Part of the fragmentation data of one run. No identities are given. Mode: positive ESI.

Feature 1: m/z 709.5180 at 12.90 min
<peaks>
- 105.965(12%)
- 138.132(8%)
- 184.070(49%)
- 185.072(16%)
- 186.071(8%)
- 286.079(8%)
- 307.264(9%)
- 327.072(17%)
- 383.138(29%)
- 404.287(15%)
- 439.198(38%)
- 440.208(25%)
- 477.057(9%)
- 495.265(100%)
- 496.265(19%)
- 497.273(10%)
- 551.328(67%)
- 552.331(29%)
- 554.597(9%)
- 561.396(9%)
- 607.390(89%)
- 608.405(38%)
- 609.402(10%)
- 610.388(8%)
- 647.476(11%)
- 663.454(73%)
- 664.450(51%)
- 665.482(9%)
- 705.445(9%)
- 706.138(17%)
- 706.381(9%)
- 706.464(10%)
- 706.574(16%)
- 707.458(18%)
- 707.489(20%)
- 707.567(10%)
</peaks>

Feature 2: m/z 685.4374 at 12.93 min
<peaks>
- 101.071(9%)
- 102.132(4%)
- 132.102(4%)
- 229.195(3%)
- 233.088(5%)
- 234.237(3%)
- 251.207(3%)
- 253.137(3%)
- 253.217(3%)
- 277.172(4%)
- 287.197(6%)
- 333.789(4%)
- 354.243(3%)
- 381.162(4%)
- 381.186(3%)
- 440.209(4%)
- 523.493(4%)
- 525.353(4%)
- 546.350(7%)
- 553.358(4%)
- 624.523(4%)
- 637.489(3%)
- 641.526(7%)
- 649.516(4%)
- 650.487(4%)
- 652.485(4%)
- 655.462(3%)
- 665.452(5%)
- 678.044(3%)
- 681.248(4%)
- 681.499(6%)
- 682.500(11%)
- 682.537(17%)
- 683.469(11%)
- 683.529(10%)
- 685.439(100%)
</peaks>

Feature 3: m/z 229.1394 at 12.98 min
<peaks>
- 119.975(10%)
- 130.158(9%)
- 146.958(5%)
- 150.068(8%)
- 162.117(5%)
- 170.867(14%)
- 184.886(9%)
- 211.123(7%)
- 229.139(100%)
</peaks>

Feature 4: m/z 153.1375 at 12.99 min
<peaks>
- 113.044(8%)
- 153.137(100%)
</peaks>

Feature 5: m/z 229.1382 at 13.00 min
<peaks>
- 117.961(7%)
- 130.083(4%)
- 146.066(6%)
- 146.957(8%)
- 147.955(6%)
- 148.082(14%)
- 160.090(6%)
- 171.079(6%)
- 229.141(100%)
</peaks>

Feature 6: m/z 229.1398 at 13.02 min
<peaks>
- 145.956(5%)
- 148.085(20%)
- 167.081(5%)
- 186.969(8%)
- 229.137(100%)
</peaks>

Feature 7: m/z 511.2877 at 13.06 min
<peaks>
- 110.106(4%)
- 142.937(69%)
- 160.950(4%)
- 163.113(3%)
- 165.052(3%)
- 167.104(2%)
- 183.973(5%)
- 188.977(3%)
- 197.153(2%)
- 202.095(3%)
- 236.199(6%)
- 236.233(24%)
- 251.724(4%)
- 252.262(3%)
- 254.246(7%)
- 256.255(3%)
- 264.265(56%)
- 265.270(18%)
- 266.276(3%)
- 282.275(17%)
- 283.278(3%)
- 284.239(3%)
- 347.330(3%)
- 371.227(2%)
- 388.323(3%)
- 431.335(2%)
- 462.465(6%)
- 474.472(4%)
- 475.467(3%)
- 492.430(9%)
- 492.479(100%)
- 493.478(25%)
- 494.479(8%)
- 508.328(5%)
- 508.444(3%)
- 511.285(15%)
</peaks>

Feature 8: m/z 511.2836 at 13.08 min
<peaks>
- 142.938(100%)
- 143.075(4%)
- 144.931(19%)
- 160.946(6%)
- 161.112(6%)
- 205.075(6%)
- 224.196(5%)
- 226.216(4%)
- 228.231(5%)
- 230.242(6%)
- 236.237(26%)
- 252.037(7%)
- 252.268(20%)
- 253.276(5%)
- 264.267(28%)
- 282.279(9%)
- 283.279(4%)
- 286.273(6%)
- 363.822(6%)
- 381.795(3%)
- 402.342(7%)
- 462.467(3%)
- 464.433(5%)
- 469.305(3%)
- 474.464(7%)
- 490.431(5%)
- 492.474(44%)
- 493.475(19%)
- 494.754(3%)
- 497.661(5%)
- 499.581(3%)
- 509.243(6%)
- 511.288(44%)
</peaks>

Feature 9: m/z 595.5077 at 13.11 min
<peaks>
- 117.055(3%)
- 142.938(38%)
- 144.937(5%)
- 149.135(3%)
- 163.147(3%)
- 164.906(3%)
- 206.096(3%)
- 266.278(4%)
- 267.259(3%)
- 277.224(3%)
- 284.307(3%)
- 291.294(3%)
- 295.132(3%)
- 309.272(3%)
- 310.327(3%)
- 314.283(4%)
- 339.286(3%)
- 371.218(5%)
- 377.241(4%)
- 472.475(3%)
- 496.336(4%)
- 502.419(3%)
- 511.283(31%)
- 512.285(8%)
- 513.286(4%)
- 525.372(4%)
- 529.292(8%)
- 530.297(3%)
- 541.349(3%)
- 576.493(4%)
- 578.520(3%)
- 578.584(3%)
- 592.506(4%)
- 592.565(3%)
- 593.511(11%)
- 595.507(100%)
</peaks>

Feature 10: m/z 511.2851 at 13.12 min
<peaks>
- 106.063(3%)
- 142.025(4%)
- 142.937(100%)
- 144.935(5%)
- 147.113(4%)
- 161.949(7%)
- 162.938(4%)
- 197.094(5%)
- 230.079(4%)
- 236.203(4%)
- 242.149(4%)
- 254.257(8%)
- 263.086(6%)
- 277.142(4%)
- 313.248(5%)
- 361.272(4%)
- 363.783(3%)
- 379.968(3%)
- 387.205(3%)
- 432.359(3%)
- 466.467(4%)
- 471.291(3%)
- 508.300(4%)
- 508.602(4%)
- 509.291(5%)
- 511.279(23%)
</peaks>

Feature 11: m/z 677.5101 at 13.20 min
<peaks>
- 90.056(4%)
- 101.073(4%)
- 142.932(5%)
- 171.116(4%)
- 184.069(4%)
- 209.031(4%)
- 307.257(5%)
- 312.838(4%)
- 329.285(4%)
- 337.248(5%)
- 349.187(4%)
- 369.338(4%)
- 381.305(4%)
- 435.271(11%)
- 441.383(4%)
- 498.351(4%)
- 535.500(4%)
- 543.525(4%)
- 554.377(4%)
- 572.478(4%)
- 590.485(4%)
- 590.514(5%)
- 593.123(6%)
- 615.549(6%)
- 632.411(4%)
- 641.394(6%)
- 642.582(4%)
- 644.409(4%)
- 657.019(5%)
- 660.498(4%)
- 662.423(5%)
- 673.554(5%)
- 673.659(4%)
- 674.543(33%)
- 675.520(18%)
- 677.508(100%)
</peaks>

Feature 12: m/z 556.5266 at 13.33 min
<peaks>
- 111.113(4%)
- 123.119(4%)
- 142.933(7%)
- 149.131(4%)
- 152.149(4%)
- 185.214(5%)
- 223.168(4%)
- 228.004(4%)
- 233.148(4%)
- 252.268(21%)
- 253.270(5%)
- 254.264(3%)
- 256.260(3%)
- 264.190(3%)
- 264.269(100%)
- 265.270(25%)
- 272.254(4%)
- 280.273(6%)
- 282.280(16%)
- 300.295(16%)
- 301.291(4%)
- 307.266(4%)
- 319.309(4%)
- 407.337(3%)
- 417.321(5%)
- 425.939(3%)
- 506.495(4%)
- 507.483(6%)
- 518.490(7%)
- 536.505(63%)
- 537.509(36%)
- 538.518(31%)
- 539.517(11%)
- 541.555(4%)
- 553.422(8%)
- 556.533(65%)
</peaks>

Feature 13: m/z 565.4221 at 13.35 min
<peaks>
- 83.082(2%)
- 95.087(2%)
- 119.088(1%)
- 135.116(2%)
- 149.131(2%)
- 152.147(1%)
- 173.092(15%)
- 174.092(2%)
- 191.101(3%)
- 192.106(2%)
- 200.779(2%)
- 201.088(3%)
- 243.131(2%)
- 243.211(1%)
- 258.155(23%)
- 259.156(4%)
- 260.181(1%)
- 264.266(6%)
- 265.250(8%)
- 273.147(1%)
- 273.175(2%)
- 313.279(2%)
- 330.250(28%)
- 331.257(9%)
- 405.371(11%)
- 406.382(3%)
- 423.298(1%)
- 423.370(3%)
- 529.497(4%)
- 544.503(7%)
- 545.490(4%)
- 547.506(4%)
- 548.515(2%)
- 562.486(2%)
- 563.443(2%)
- 565.422(100%)
</peaks>

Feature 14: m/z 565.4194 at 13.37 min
<peaks>
- 95.085(1%)
- 164.915(1%)
- 173.092(14%)
- 174.095(2%)
- 191.102(4%)
- 192.101(1%)
- 197.126(1%)
- 201.090(1%)
- 228.199(1%)
- 235.136(1%)
- 243.135(1%)
- 245.225(1%)
- 258.155(25%)
- 258.191(1%)
- 259.159(3%)
- 264.268(1%)
- 265.246(3%)
- 271.232(1%)
- 273.181(2%)
- 282.279(2%)
- 293.288(1%)
- 329.243(1%)
- 330.249(21%)
- 331.252(5%)
- 391.397(2%)
- 405.363(4%)
- 406.363(1%)
- 537.416(1%)
- 544.506(2%)
- 545.484(1%)
- 547.513(1%)
- 548.512(1%)
- 562.481(1%)
- 563.306(1%)
- 563.386(1%)
- 565.421(100%)
</peaks>

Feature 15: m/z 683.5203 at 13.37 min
<peaks>
- 99.080(4%)
- 107.074(3%)
- 119.086(2%)
- 159.079(2%)
- 169.089(3%)
- 262.185(3%)
- 285.150(4%)
- 295.014(2%)
- 307.265(3%)
- 313.207(3%)
- 357.279(2%)
- 380.192(5%)
- 389.375(3%)
- 399.784(3%)
- 429.240(3%)
- 429.353(3%)
- 431.255(4%)
- 520.941(3%)
- 524.447(4%)
- 563.517(3%)
- 629.441(5%)
- 637.600(3%)
- 645.399(3%)
- 647.492(3%)
- 647.568(4%)
- 651.499(5%)
- 653.390(3%)
- 659.025(3%)
- 663.495(3%)
- 672.559(3%)
- 679.448(3%)
- 680.493(5%)
- 680.705(3%)
- 681.500(8%)
- 681.547(4%)
- 683.518(100%)
</peaks>

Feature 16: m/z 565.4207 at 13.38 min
<peaks>
- 105.072(2%)
- 135.116(2%)
- 164.918(1%)
- 173.090(23%)
- 174.094(2%)
- 177.118(1%)
- 180.107(2%)
- 191.098(3%)
- 203.104(2%)
- 221.112(1%)
- 243.132(4%)
- 257.142(2%)
- 258.157(27%)
- 259.161(6%)
- 263.265(1%)
- 264.265(2%)
- 282.279(1%)
- 287.247(1%)
- 310.308(1%)
- 328.960(2%)
- 330.250(22%)
- 331.060(1%)
- 331.248(4%)
- 405.365(2%)
- 509.364(3%)
- 511.555(1%)
- 519.471(2%)
- 528.485(1%)
- 542.043(1%)
- 545.490(3%)
- 548.507(1%)
- 562.338(3%)
- 562.421(1%)
- 563.369(2%)
- 563.392(2%)
- 565.420(100%)
</peaks>

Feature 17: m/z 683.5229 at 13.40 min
<peaks>
- 85.101(3%)
- 101.072(7%)
- 126.059(4%)
- 138.099(6%)
- 142.926(4%)
- 145.099(2%)
- 217.072(3%)
- 219.203(4%)
- 253.846(4%)
- 273.185(3%)
- 287.146(3%)
- 316.197(3%)
- 319.193(3%)
- 327.223(3%)
- 329.233(3%)
- 331.009(4%)
- 340.026(7%)
- 409.265(3%)
- 427.352(5%)
- 445.360(3%)
- 445.400(3%)
- 467.816(3%)
- 485.830(4%)
- 561.388(3%)
- 608.457(3%)
- 614.374(4%)
- 617.553(6%)
- 629.522(6%)
- 649.486(4%)
- 650.455(3%)
- 680.441(3%)
- 680.523(10%)
- 681.441(7%)
- 681.491(13%)
- 681.580(4%)
- 683.524(100%)
</peaks>

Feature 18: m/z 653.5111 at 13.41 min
<peaks>
- 111.093(5%)
- 121.103(5%)
- 161.136(6%)
- 207.106(5%)
- 234.156(6%)
- 253.847(4%)
- 260.870(5%)
- 299.271(5%)
- 307.255(8%)
- 309.273(6%)
- 318.214(8%)
- 335.296(5%)
- 344.227(6%)
- 346.245(20%)
- 369.145(8%)
- 383.286(5%)
- 529.240(4%)
- 552.523(5%)
- 585.566(5%)
- 590.518(6%)
- 605.508(7%)
- 614.368(4%)
- 635.573(6%)
- 637.521(6%)
- 639.514(4%)
- 649.161(4%)
- 650.416(5%)
- 650.462(5%)
- 650.539(11%)
- 650.567(12%)
- 650.939(5%)
- 651.323(7%)
- 651.392(5%)
- 651.494(64%)
- 651.566(6%)
- 653.510(100%)
</peaks>

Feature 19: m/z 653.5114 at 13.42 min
<peaks>
- 106.065(4%)
- 121.078(6%)
- 176.113(3%)
- 180.115(4%)
- 206.205(4%)
- 207.207(3%)
- 248.182(3%)
- 259.207(4%)
- 275.158(6%)
- 278.193(4%)
- 279.185(3%)
- 305.863(4%)
- 307.363(3%)
- 328.241(4%)
- 344.236(3%)
- 345.282(3%)
- 346.148(3%)
- 346.222(6%)
- 346.255(6%)
- 347.264(4%)
- 429.396(4%)
- 459.467(5%)
- 568.326(4%)
- 573.474(3%)
- 585.245(3%)
- 587.512(4%)
- 599.543(3%)
- 607.517(3%)
- 612.224(3%)
- 642.115(3%)
- 650.499(13%)
- 650.573(11%)
- 651.354(3%)
- 651.492(44%)
- 651.592(4%)
- 653.511(100%)
</peaks>

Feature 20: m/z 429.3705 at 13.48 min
<peaks>
- 97.083(10%)
- 97.097(9%)
- 123.089(9%)
- 125.134(11%)
- 131.088(4%)
- 137.095(8%)
- 147.114(8%)
- 151.038(12%)
- 151.075(8%)
- 159.121(9%)
- 165.091(37%)
- 166.104(7%)
- 174.136(13%)
- 175.063(9%)
- 183.146(7%)
- 191.108(16%)
- 200.125(5%)
- 202.023(7%)
- 205.125(6%)
- 206.134(10%)
- 228.148(11%)
- 245.068(7%)
- 265.277(6%)
- 318.211(7%)
- 341.120(7%)
- 427.232(7%)
- 427.297(24%)
- 427.416(7%)
- 429.375(100%)
</peaks>

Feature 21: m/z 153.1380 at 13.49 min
<peaks>
- 111.089(4%)
- 153.137(100%)
</peaks>

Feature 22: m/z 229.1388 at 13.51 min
<peaks>
- 117.981(7%)
- 119.974(15%)
- 163.962(22%)
- 181.976(6%)
- 187.982(17%)
- 188.979(5%)
- 207.978(7%)
- 229.137(100%)
</peaks>

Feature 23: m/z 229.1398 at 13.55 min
<peaks>
- 105.109(15%)
- 145.952(7%)
- 148.091(10%)
- 172.089(8%)
- 181.972(7%)
- 189.110(5%)
- 229.140(100%)
</peaks>

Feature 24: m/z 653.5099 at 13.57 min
<peaks>
- 84.019(3%)
- 107.084(4%)
- 135.123(3%)
- 157.122(3%)
- 161.086(3%)
- 173.050(3%)
- 194.096(5%)
- 195.099(3%)
- 210.083(4%)
- 232.216(4%)
- 234.092(5%)
- 242.858(3%)
- 248.120(3%)
- 259.195(4%)
- 261.213(3%)
- 263.242(4%)
- 311.295(4%)
- 323.268(3%)
- 327.101(4%)
- 344.236(15%)
- 345.226(4%)
- 346.250(4%)
- 347.201(3%)
- 347.256(3%)
- 348.238(3%)
- 351.212(4%)
- 455.274(3%)
- 457.357(3%)
- 458.416(3%)
- 635.522(4%)
- 650.369(4%)
- 650.436(4%)
- 650.572(5%)
- 651.424(11%)
- 651.494(100%)
- 653.517(95%)
</peaks>

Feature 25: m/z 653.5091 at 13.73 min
<peaks>
- 81.073(3%)
- 96.091(3%)
- 107.066(3%)
- 166.168(2%)
- 220.143(3%)
- 245.144(4%)
- 259.200(3%)
- 261.186(2%)
- 271.113(3%)
- 275.161(6%)
- 287.180(3%)
- 295.265(3%)
- 301.180(5%)
- 307.266(4%)
- 322.159(2%)
- 330.265(3%)
- 333.277(2%)
- 344.228(13%)
- 345.240(3%)
- 348.258(3%)
- 349.221(2%)
- 350.223(3%)
- 355.249(2%)
- 376.282(3%)
- 471.423(2%)
- 500.935(3%)
- 517.333(2%)
- 567.485(3%)
- 608.513(2%)
- 617.536(3%)
- 632.534(2%)
- 640.188(2%)
- 650.452(3%)
- 650.650(2%)
- 651.492(31%)
- 653.510(100%)
</peaks>

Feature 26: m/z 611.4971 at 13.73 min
<peaks>
- 81.068(3%)
- 95.108(3%)
- 121.099(2%)
- 135.075(3%)
- 137.135(3%)
- 138.134(3%)
- 143.999(3%)
- 162.136(3%)
- 164.916(4%)
- 175.141(4%)
- 249.177(2%)
- 263.158(9%)
- 282.099(3%)
- 305.322(3%)
- 319.003(3%)
- 321.934(3%)
- 330.229(4%)
- 330.263(3%)
- 333.272(3%)
- 335.307(2%)
- 370.230(20%)
- 375.236(3%)
- 405.375(3%)
- 441.362(3%)
- 525.420(2%)
- 568.468(3%)
- 594.551(3%)
- 595.510(3%)
- 598.616(3%)
- 608.421(16%)
- 608.469(5%)
- 608.506(3%)
- 608.645(2%)
- 609.355(6%)
- 609.483(41%)
- 611.501(100%)
</peaks>

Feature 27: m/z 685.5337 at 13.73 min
<peaks>
- 101.058(3%)
- 101.071(3%)
- 102.122(2%)
- 129.083(2%)
- 184.073(2%)
- 211.074(2%)
- 223.132(3%)
- 255.152(2%)
- 262.218(3%)
- 263.153(4%)
- 264.164(3%)
- 264.256(2%)
- 265.161(2%)
- 277.143(3%)
- 279.150(3%)
- 282.277(3%)
- 285.236(2%)
- 299.250(3%)
- 313.273(2%)
- 331.153(2%)
- 356.272(3%)
- 371.235(2%)
- 384.172(3%)
- 409.257(3%)
- 545.688(3%)
- 571.485(2%)
- 595.514(2%)
- 639.540(2%)
- 653.478(3%)
- 666.642(5%)
- 667.641(3%)
- 668.118(3%)
- 671.765(2%)
- 682.534(5%)
- 683.538(11%)
- 685.537(100%)
</peaks>

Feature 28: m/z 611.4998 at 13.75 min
<peaks>
- 93.070(4%)
- 179.146(4%)
- 182.109(4%)
- 187.144(6%)
- 191.069(4%)
- 191.178(3%)
- 235.165(4%)
- 263.161(16%)
- 276.181(4%)
- 287.196(4%)
- 302.224(3%)
- 307.221(4%)
- 321.168(4%)
- 326.271(14%)
- 329.245(4%)
- 330.256(3%)
- 331.259(6%)
- 342.241(3%)
- 362.285(4%)
- 370.184(4%)
- 370.232(14%)
- 492.448(4%)
- 507.260(4%)
- 511.412(10%)
- 523.803(4%)
- 527.482(4%)
- 590.526(4%)
- 595.508(6%)
- 608.277(4%)
- 608.411(37%)
- 608.499(6%)
- 608.743(4%)
- 609.318(5%)
- 609.432(26%)
- 609.485(73%)
- 611.498(100%)
</peaks>

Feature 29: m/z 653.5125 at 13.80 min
<peaks>
- 99.080(3%)
- 108.085(2%)
- 109.099(2%)
- 138.064(2%)
- 147.114(2%)
- 149.130(5%)
- 163.112(3%)
- 176.804(2%)
- 194.128(5%)
- 219.140(6%)
- 232.141(2%)
- 247.163(6%)
- 247.200(3%)
- 275.163(4%)
- 276.167(2%)
- 289.175(2%)
- 290.186(4%)
- 300.292(2%)
- 308.257(2%)
- 311.297(4%)
- 340.300(3%)
- 344.226(4%)
- 346.247(8%)
- 348.264(7%)
- 357.296(3%)
- 389.240(3%)
- 590.423(3%)
- 600.558(2%)
- 609.428(6%)
- 617.547(3%)
- 617.577(3%)
- 650.394(4%)
- 650.916(3%)
- 651.382(4%)
- 651.498(17%)
- 653.513(100%)
</peaks>

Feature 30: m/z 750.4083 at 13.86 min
<peaks>
- 164.004(5%)
- 275.224(2%)
- 317.052(2%)
- 331.144(5%)
- 371.180(2%)
- 406.082(2%)
- 444.214(3%)
- 463.215(4%)
- 609.497(3%)
- 612.451(3%)
- 631.415(3%)
- 632.493(3%)
- 653.316(2%)
- 654.320(3%)
- 655.295(3%)
- 685.166(3%)
- 685.514(3%)
- 685.540(3%)
- 693.355(11%)
- 694.328(3%)
- 695.351(4%)
- 704.489(3%)
- 707.577(3%)
- 709.315(9%)
- 709.379(100%)
- 709.507(2%)
- 710.384(48%)
- 711.380(48%)
- 712.383(23%)
- 713.324(2%)
- 735.065(2%)
- 746.531(7%)
- 747.507(7%)
- 747.834(3%)
- 748.526(5%)
- 748.610(2%)
</peaks>

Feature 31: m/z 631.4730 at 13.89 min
<peaks>
- 107.087(3%)
- 131.007(3%)
- 145.025(3%)
- 151.109(3%)
- 175.130(3%)
- 211.172(3%)
- 217.142(3%)
- 223.053(4%)
- 225.095(3%)
- 227.106(4%)
- 238.122(3%)
- 255.138(3%)
- 267.132(9%)
- 289.179(3%)
- 307.266(8%)
- 309.144(3%)
- 322.189(3%)
- 324.202(25%)
- 324.724(3%)
- 326.198(3%)
- 345.283(3%)
- 367.309(3%)
- 395.283(3%)
- 419.208(3%)
- 419.300(3%)
- 505.367(3%)
- 560.498(16%)
- 561.509(4%)
- 565.431(3%)
- 590.420(3%)
- 615.533(3%)
- 628.501(12%)
- 629.098(8%)
- 629.445(6%)
- 629.508(33%)
- 631.468(100%)
</peaks>

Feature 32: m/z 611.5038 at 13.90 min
<peaks>
- 81.069(3%)
- 91.058(2%)
- 93.067(3%)
- 111.106(3%)
- 153.063(3%)
- 161.128(4%)
- 178.802(5%)
- 183.050(3%)
- 187.029(4%)
- 188.062(4%)
- 191.179(3%)
- 243.219(3%)
- 263.159(4%)
- 299.313(3%)
- 308.290(2%)
- 310.311(5%)
- 329.253(3%)
- 364.996(3%)
- 370.230(4%)
- 375.324(3%)
- 391.303(3%)
- 499.369(3%)
- 499.450(3%)
- 511.354(3%)
- 511.415(6%)
- 544.449(3%)
- 549.467(3%)
- 569.501(3%)
- 573.534(3%)
- 588.688(3%)
- 591.532(4%)
- 608.336(3%)
- 608.413(4%)
- 609.349(4%)
- 609.488(36%)
- 611.502(100%)
</peaks>

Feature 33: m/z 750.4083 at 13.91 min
<peaks>
- 249.160(3%)
- 280.280(4%)
- 331.154(3%)
- 387.209(3%)
- 449.131(3%)
- 487.183(3%)
- 499.163(2%)
- 577.540(2%)
- 583.466(2%)
- 631.451(3%)
- 653.322(5%)
- 685.541(3%)
- 691.602(2%)
- 693.353(18%)
- 694.350(5%)
- 695.359(7%)
- 696.343(3%)
- 703.458(3%)
- 709.381(100%)
- 710.307(2%)
- 710.388(55%)
- 711.379(47%)
- 712.383(15%)
- 713.378(4%)
- 746.530(6%)
- 747.522(6%)
- 748.500(4%)
</peaks>

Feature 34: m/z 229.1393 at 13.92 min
<peaks>
- 136.889(9%)
- 145.954(27%)
- 149.064(5%)
- 149.094(11%)
- 163.961(5%)
- 170.189(6%)
- 181.974(6%)
- 189.111(10%)
- 212.136(6%)
- 229.139(100%)
</peaks>

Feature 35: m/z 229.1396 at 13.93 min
<peaks>
- 129.971(4%)
- 145.951(21%)
- 163.958(8%)
- 208.910(9%)
- 229.138(100%)
</peaks>

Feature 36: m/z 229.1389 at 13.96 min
<peaks>
- 118.984(8%)
- 119.976(15%)
- 129.967(5%)
- 130.082(7%)
- 143.988(9%)
- 148.064(7%)
- 162.049(7%)
- 183.981(16%)
- 184.867(6%)
- 184.887(6%)
- 229.141(100%)
</peaks>

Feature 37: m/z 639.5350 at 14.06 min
<peaks>
- 82.073(4%)
- 114.118(3%)
- 119.084(3%)
- 137.006(6%)
- 139.145(4%)
- 182.053(4%)
- 195.119(3%)
- 244.168(4%)
- 248.174(11%)
- 250.252(6%)
- 251.173(4%)
- 258.903(4%)
- 264.273(7%)
- 313.292(4%)
- 321.139(4%)
- 336.153(4%)
- 345.353(4%)
- 351.722(3%)
- 354.225(5%)
- 364.179(4%)
- 418.278(5%)
- 498.369(4%)
- 522.543(3%)
- 545.483(5%)
- 574.369(4%)
- 601.906(7%)
- 612.411(5%)
- 618.191(3%)
- 619.550(4%)
- 619.632(4%)
- 636.516(4%)
- 636.565(5%)
- 636.925(6%)
- 637.506(15%)
- 637.580(6%)
- 639.536(100%)
</peaks>

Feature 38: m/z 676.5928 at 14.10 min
<peaks>
- 142.938(12%)
- 186.123(13%)
- 239.165(14%)
- 246.224(12%)
- 285.170(15%)
- 289.289(12%)
- 304.229(13%)
- 305.870(20%)
- 307.273(26%)
- 339.255(13%)
- 385.342(14%)
- 418.378(17%)
- 438.498(17%)
- 462.151(12%)
- 496.330(14%)
- 537.490(11%)
- 567.474(16%)
- 571.481(12%)
- 576.908(12%)
- 607.467(30%)
- 608.474(25%)
- 613.453(11%)
- 615.532(18%)
- 618.588(11%)
- 631.480(14%)
- 639.551(14%)
- 659.169(19%)
- 673.533(97%)
- 674.477(12%)
- 674.542(58%)
- 676.594(100%)
</peaks>

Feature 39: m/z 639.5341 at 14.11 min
<peaks>
- 80.949(4%)
- 161.129(3%)
- 163.148(3%)
- 183.137(3%)
- 184.077(4%)
- 207.116(4%)
- 218.984(3%)
- 237.035(3%)
- 252.255(3%)
- 263.231(3%)
- 295.307(3%)
- 330.253(3%)
- 331.254(3%)
- 344.275(3%)
- 351.222(3%)
- 360.244(4%)
- 372.245(3%)
- 404.361(4%)
- 445.427(3%)
- 499.396(4%)
- 545.510(6%)
- 553.842(4%)
- 573.516(4%)
- 574.466(3%)
- 585.492(3%)
- 593.518(3%)
- 605.431(3%)
- 607.456(4%)
- 618.620(5%)
- 635.909(3%)
- 636.523(5%)
- 637.172(3%)
- 637.517(15%)
- 637.571(5%)
- 637.610(6%)
- 639.533(100%)
</peaks>

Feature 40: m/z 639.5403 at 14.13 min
<peaks>
- 97.064(3%)
- 137.129(3%)
- 139.112(5%)
- 177.073(4%)
- 185.158(4%)
- 192.149(4%)
- 205.195(4%)
- 222.874(3%)
- 265.102(5%)
- 268.264(3%)
- 277.288(3%)
- 280.272(4%)
- 281.092(3%)
- 325.313(3%)
- 330.238(8%)
- 331.256(5%)
- 333.216(5%)
- 363.332(4%)
- 373.270(5%)
- 392.882(3%)
- 395.266(3%)
- 405.365(4%)
- 421.353(3%)
- 424.214(5%)
- 519.488(6%)
- 524.440(4%)
- 540.443(3%)
- 547.500(4%)
- 578.554(4%)
- 594.515(3%)
- 607.466(11%)
- 620.618(4%)
- 636.532(10%)
- 636.621(3%)
- 637.518(20%)
- 639.533(100%)
</peaks>

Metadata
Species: Mus musculus
Instrument: maXis
Preparation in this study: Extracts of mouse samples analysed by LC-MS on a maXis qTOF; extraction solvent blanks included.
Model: MUP-uPA
Genotype: wild type
Title: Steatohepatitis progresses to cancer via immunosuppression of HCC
